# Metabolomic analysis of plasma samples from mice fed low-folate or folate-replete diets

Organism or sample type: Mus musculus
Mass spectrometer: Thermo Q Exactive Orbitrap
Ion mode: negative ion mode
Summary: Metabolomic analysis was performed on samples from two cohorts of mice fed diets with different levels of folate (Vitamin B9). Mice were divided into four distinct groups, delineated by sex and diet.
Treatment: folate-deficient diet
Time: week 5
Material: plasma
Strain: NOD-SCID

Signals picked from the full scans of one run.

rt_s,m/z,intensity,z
126,391.286,4.3e5,1
127,129.092,9.4e6,1
127,514.285,1.6e6,1
127,186.114,6.0e5,1
128,171.103,1.3e6,1
128,187.007,8.8e5,1
128,141.092,4.3e5,-
129,228.161,2.5e6,1
129,237.125,1.3e6,1
129,378.242,9.0e5,1
129,431.230,5.5e5,1
129,283.192,4.4e5,-
131,129.056,7.3e6,1
131,115.077,7.0e6,1
131,300.194,2.1e6,1
131,300.183,1.9e6,1
131,309.102,1.6e6,1
131,407.281,1.5e6,1
131,315.182,1.1e6,-
131,257.176,1.0e6,1
131,214.145,7.8e5,-
131,157.087,7.3e5,-
131,242.140,6.7e5,-
131,281.176,5.4e5,-
131,825.739,4.6e5,3
131,185.028,4.1e5,-
131,255.161,3.7e5,-
131,246.099,3.7e5,-
131,258.171,3.4e5,-
131,153.020,3.3e5,-
132,216.088,7.7e6,1
132,170.046,3.3e6,1
132,128.036,2.3e6,-
132,236.093,8.6e5,-
132,241.145,6.1e5,1
133,206.083,1.2e6,1
133,202.109,5.8e5,1
140,123.902,5.8e5,-
144,222.027,2.1e6,-
148,172.992,9.0e6,1
149,151.040,3.3e5,1
155,91.022,7.9e5,-
160,249.023,4.7e5,1
160,131.072,3.9e5,1
162,94.981,3.5e6,-
162,192.067,2.1e6,1
162,158.083,5.4e5,1
166,156.031,5.0e5,-
168,166.055,2.7e6,-
170,115.040,1.4e6,1
171,202.073,1.0e6,1
174,94.981,3.5e6,-
174,101.061,5.4e5,1
174,128.997,4.4e5,-
174,188.987,3.6e5,1
177,178.051,8.2e5,-
180,94.981,3.2e6,-
180,178.051,9.0e5,1
182,190.055,8.9e5,1
182,125.036,3.6e5,1
184,217.018,5.9e5,1
185,121.030,2.7e6,1
185,188.036,3.7e5,1
186,94.981,3.3e6,-
190,166.055,3.0e6,-
190,245.094,5.6e5,1
191,203.998,4.5e5,1
192,117.056,9.4e5,1
194,186.114,5.9e5,-
198,166.055,3.0e6,-
202,144.067,4.8e5,1
207,94.981,3.5e6,-
207,202.051,1.4e6,1
208,166.055,2.9e6,-
208,124.992,1.1e6,-
213,139.007,3.9e5,-
213,183.067,3.4e5,1
215,87.045,4.0e5,1
221,137.036,4.8e5,1
224,166.055,3.0e6,-
234,279.996,1.7e6,1
236,111.020,5.8e5,1
242,204.067,1.9e6,1
243,94.981,3.6e6,-
244,212.003,2.5e7,1
246,94.981,3.8e6,-
248,128.997,4.3e5,-
249,179.035,1.5e6,1
251,222.078,5.6e5,1
252,128.997,4.5e5,-
255,166.055,3.2e6,-
256,103.040,1.6e6,1
257,146.909,1.1e6,1
259,87.009,1.5e6,-
263,166.055,3.2e6,-
265,87.009,3.0e6,1
271,166.055,3.1e6,-
273,128.036,1.4e6,-
279,166.055,3.1e6,-
279,128.036,1.9e6,1
